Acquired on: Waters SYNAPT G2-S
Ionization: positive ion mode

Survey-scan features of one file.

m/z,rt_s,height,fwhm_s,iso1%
357.842,1361,6.2e2,179,-
290.860,1361,4.4e2,64,-
392.824,1361,3.3e2,39,-
363.866,1361,2.9e2,79,-
407.828,1361,2.7e2,31,-
375.854,1361,2.5e2,48,-
213.888,1361,2.5e2,67,-
350.826,1361,2.4e2,41,-
242.881,1361,2.3e2,44,-
353.830,1361,2.1e2,28,-
401.776,1361,2.1e2,84,-
323.827,1361,1.7e2,31,-
441.797,1361,1.2e2,43,-
267.877,1365,5.3e2,56,-
401.802,1365,5.1e2,64,-
286.921,1365,4.1e2,103,-
309.937,1365,3.6e2,64,-
251.898,1365,3.0e2,24,-
355.800,1365,2.8e2,35,-
499.753,1365,2.7e2,31,-
320.860,1365,2.0e2,52,-
474.767,1365,1.8e2,39,-
347.810,1365,1.8e2,59,-
480.747,1365,1.3e2,28,-
264.900,1369,3.9e2,123,-
319.853,1369,2.7e2,43,-
229.140,1369,2.5e2,59,-
286.884,1369,2.1e2,28,-
317.818,1369,1.8e2,31,-
441.786,1369,1.7e2,35,-
399.799,1374,7.1e2,131,-
409.817,1374,2.3e2,92,-
363.815,1377,2.7e2,64,-
664.164,1377,2.5e2,48,-
469.799,1377,2.5e2,25,-
263.862,1377,2.4e2,36,-
382.833,1377,2.4e2,116,-
468.755,1377,2.3e2,63,-
385.808,1377,2.1e2,28,-
507.744,1377,1.4e2,33,-
335.864,1380,8.3e2,64,-
407.818,1380,6.5e2,56,-
135.003,1380,6.0e2,25,-
185.887,1380,3.3e2,80,-
141.959,1380,2.7e2,56,-
281.859,1380,2.5e2,84,-
156.961,1380,2.5e2,36,-
280.904,1380,2.4e2,103,-
394.786,1380,1.9e2,36,-
313.880,1385,9.1e2,59,-
295.833,1385,4.9e2,25,-
389.815,1385,3.9e2,15,-
219.897,1385,3.1e2,123,-
257.889,1385,3.0e2,56,-
395.794,1385,2.9e2,56,-
370.050,1385,2.8e2,139,-
380.825,1385,2.6e2,31,-
507.777,1385,2.5e2,116,-
340.806,1385,2.4e2,51,-
428.871,1385,2.3e2,49,-
560.258,1385,1.9e2,28,-
276.914,1385,1.3e2,28,-
498.896,1385,1.3e2,44,-
258.887,1389,4.9e2,25,-
324.834,1389,4.6e2,28,-
368.835,1389,3.7e2,51,-
325.838,1389,2.8e2,25,-
457.765,1389,1.8e2,43,-
369.798,1389,1.7e2,44,-
309.933,1393,3.6e2,28,-
428.037,1393,3.3e2,51,-
429.235,1393,3.3e2,31,-
424.788,1393,3.2e2,170,-
330.845,1393,2.9e2,44,-
367.840,1393,2.3e2,36,-
432.776,1393,2.0e2,28,-
408.826,1393,1.7e2,24,-
208.911,1393,1.2e2,31,-
348.074,1397,3.9e2,23,-
264.858,1397,3.8e2,59,-
140.963,1397,3.5e2,36,-
172.863,1397,3.4e2,20,-
429.241,1397,3.3e2,59,-
286.882,1397,2.5e2,48,-
284.872,1397,2.3e2,52,-
556.720,1397,2.2e2,36,-
464.780,1397,1.6e2,31,-
501.757,1397,1.5e2,20,-
524.750,1397,1.4e2,48,-
467.791,1402,3.5e2,43,-
341.836,1402,2.6e2,41,-
405.848,1402,2.0e2,56,-
413.793,1402,2.0e2,92,-
201.887,1405,7.6e2,23,-
369.829,1405,6.5e2,48,-
301.843,1405,4.0e2,24,-
258.885,1405,3.8e2,44,-
392.811,1405,3.8e2,56,-
428.032,1405,3.2e2,23,-
302.854,1405,2.7e2,36,-
